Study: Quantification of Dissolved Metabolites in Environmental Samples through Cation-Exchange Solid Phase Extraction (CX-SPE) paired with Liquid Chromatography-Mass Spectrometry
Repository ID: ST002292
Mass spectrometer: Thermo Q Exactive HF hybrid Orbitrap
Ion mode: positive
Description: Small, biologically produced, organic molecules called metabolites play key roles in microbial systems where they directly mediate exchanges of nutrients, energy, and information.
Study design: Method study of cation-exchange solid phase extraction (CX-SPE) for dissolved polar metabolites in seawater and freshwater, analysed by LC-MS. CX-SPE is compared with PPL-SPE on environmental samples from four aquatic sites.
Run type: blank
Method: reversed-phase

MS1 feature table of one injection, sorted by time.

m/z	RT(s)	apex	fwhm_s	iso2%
125.096	269	1.0e5	8	-
165.091	269	8.4e4	11	-
143.107	269	7.6e4	6	-
105.034	269	6.2e4	5	-
276.913	271	8.0e4	63	-
520.334	271	8.3e4	19	-
144.138	272	4.1e5	5	-
370.075	272	4.6e5	3	-
177.055	272	2.5e5	6	-
102.533	272	2.2e5	9	-
188.563	273	4.3e5	4	-
216.066	273	6.7e4	4	-
109.102	273	1.7e5	5	-
155.107	273	1.2e5	5	-
146.060	273	3.9e5	4	-
236.222	274	1.8e5	5	-
213.146	274	1.3e5	4	-
152.107	275	3.8e5	10	-
314.085	275	1.0e5	3	-
534.313	275	1.3e5	3	-
102.533	276	2.1e5	5	-
222.149	276	1.2e5	4	-
219.113	276	7.2e4	2	-
188.564	276	3.5e5	2	-
275.143	276	2.2e5	3	-
170.027	276	2.1e5	5	-
381.138	276	8.0e4	3	-
175.546	276	6.6e4	3	-
230.085	277	3.7e5	4	-
252.067	277	8.8e4	4	-
216.102	277	7.7e4	4	-
111.021	277	3.7e5	19	-
340.260	277	2.0e5	3	-
188.564	278	3.6e5	3	-
328.100	278	8.2e4	3	-
385.318	278	6.4e4	3	-
115.958	278	9.0e4	170	-
139.112	278	1.0e5	5	-
186.066	278	7.3e4	4	-
190.050	279	2.1e5	3	-
184.133	279	1.5e5	5	-
124.112	279	7.9e4	3	-
157.122	279	9.4e4	3	-
278.212	279	6.9e4	7	-
180.102	281	4.1e5	3	-
182.129	281	1.5e5	4	-
214.050	281	6.6e4	5	-
244.100	281	1.9e5	3	-
161.060	281	2.2e5	4	-
216.066	281	8.9e4	3	-
298.144	281	7.7e4	5	-
306.116	281	6.6e4	3	-
150.091	282	1.3e5	7	-
134.071	283	8.8e4	3	-
197.117	283	8.3e4	4	-
269.092	283	6.4e4	3	-
286.942	283	1.2e5	71	-
188.564	284	3.9e5	3	-
149.060	284	2.1e5	4	-
121.029	284	1.7e5	3	-
164.060	284	1.0e5	3	-
147.044	284	8.7e4	4	-
350.082	284	7.9e4	3	-
257.186	285	6.3e4	3	-
198.055	285	1.2e5	3	-
138.055	285	8.8e4	15	-
344.243	285	1.4e5	3	-
148.076	286	2.0e5	6	-
183.989	286	6.1e4	13	-
138.995	286	7.8e4	89	-
188.563	287	4.1e5	7	-
166.080	287	1.7e5	3	-
165.055	287	7.3e4	7	-
155.107	287	1.2e5	9	-
198.149	288	8.5e4	3	-
162.091	288	7.8e4	9	-
216.159	288	2.8e5	3	-
214.180	288	9.7e4	17	-
300.069	288	6.6e4	3	-
161.060	289	1.9e5	4	-
191.104	289	1.1e5	13	-
134.071	289	9.3e4	3	-
342.080	289	2.0e5	2	-
350.082	290	1.5e5	3	-
206.081	290	1.3e5	5	-
163.075	290	2.7e5	6	-
123.117	290	1.4e5	17	-
169.122	290	9.6e4	21	-
145.065	291	8.2e4	7	-
181.086	291	7.6e4	5	-
214.050	291	1.1e5	4	-
134.090	291	3.6e5	1	-
250.180	291	7.5e4	9	-
107.086	292	2.5e5	16	-
240.102	292	6.9e4	3	-
578.339	292	6.8e4	2	-
190.050	292	2.3e5	3	-
288.123	292	6.1e4	5	-
151.556	292	2.1e5	2	-
139.112	293	9.6e4	8	-
157.122	293	7.7e4	4	-
307.087	293	8.2e4	4	-
226.180	293	6.7e4	6	-
564.360	293	6.2e4	17	-
151.558	293	4.9e5	3	-
172.071	293	2.8e5	4	-
183.115	293	1.4e5	3	-
183.989	293	6.3e4	6	-
160.563	294	9.9e4	4	-
140.050	294	7.1e4	2	-
237.083	294	2.8e5	4	-
220.589	294	2.1e5	3	-
163.579	294	1.8e5	4	-
317.075	294	1.6e5	4	-
137.112	294	1.4e5	4	-
266.061	294	1.2e5	4	-
390.034	294	1.1e5	5	-
292.092	294	9.6e4	4	-
153.051	294	9.6e4	4	-
300.096	294	9.2e4	4	-
288.196	294	6.2e4	6	-
122.089	294	4.7e5	4	-
139.547	294	4.2e5	3	-
301.102	294	3.3e5	4	-
440.171	294	2.5e5	3	-
200.076	294	2.2e5	3	-
296.052	294	2.1e5	4	-
399.144	294	1.7e5	3	-
130.541	294	1.4e5	4	-
483.097	294	1.2e5	4	-
617.186	294	8.1e4	2	-
281.027	294	6.1e4	4	-
579.239	294	6.1e4	2	-
143.066	295	1.3e5	4	-
342.129	295	1.2e5	4	-
140.107	295	8.6e4	6	-
152.071	295	8.5e4	4	-
226.160	295	8.2e4	4	-
222.523	295	7.8e4	8	-
175.117	295	6.3e4	4	-
333.119	295	6.3e4	4	-
160.060	295	5.1e5	4	-
188.563	295	3.7e5	4	-
150.552	295	3.1e5	4	-
148.552	295	1.4e5	4	-
132.078	295	1.4e5	4	-
159.041	295	9.3e4	3	-
237.585	295	8.0e4	3	-
152.095	295	6.0e4	4	-
193.131	295	4.6e5	4	-
172.146	295	2.3e5	4	-
123.097	295	1.0e5	4	-
150.085	295	1.0e5	6	-
159.557	295	8.2e4	2	-
307.084	295	7.4e4	4	-
216.207	295	6.2e4	4	-
222.521	296	8.6e4	8	-
178.549	296	8.5e4	4	-
380.005	296	7.1e4	5	-
264.048	296	7.1e4	4	-
234.158	296	1.0e5	4	-
179.090	296	8.4e4	4	-
344.243	296	1.5e5	3	-
166.592	296	8.5e4	4	-
334.201	297	2.4e5	3	-
326.085	297	1.6e5	2	-
218.081	297	8.7e4	5	-
174.538	297	8.3e4	4	-
273.127	297	3.4e5	4	-
250.051	297	1.7e5	4	-
186.091	297	1.4e5	3	-
278.212	297	7.0e4	4	-
274.201	297	1.3e5	3	-
245.096	297	7.4e4	4	-
256.191	297	6.7e4	3	-
209.154	298	7.4e4	5	-
153.091	298	2.0e5	4	-
229.072	298	8.9e4	5	-
292.227	298	9.4e4	3	-
225.968	298	7.7e4	3	-
223.971	298	6.9e4	3	-
298.144	299	1.4e5	3	-
188.165	299	1.1e5	4	-
227.983	299	8.8e4	208	-
149.060	299	1.3e5	5	-
216.066	299	9.4e4	3	-
206.081	300	7.0e4	4	-
169.544	300	1.2e5	8	-
158.036	300	6.1e4	8	-
288.160	301	7.6e4	64	-
188.563	301	4.4e5	9	-
250.086	302	1.2e5	3	-
152.107	302	4.1e5	5	-
164.067	302	3.7e5	58	-
240.196	302	1.6e5	4	-
236.165	302	6.7e4	7	-
177.091	303	9.2e4	5	-
331.209	303	4.9e5	6	-
326.254	303	2.3e5	6	-
329.194	303	1.4e5	6	-
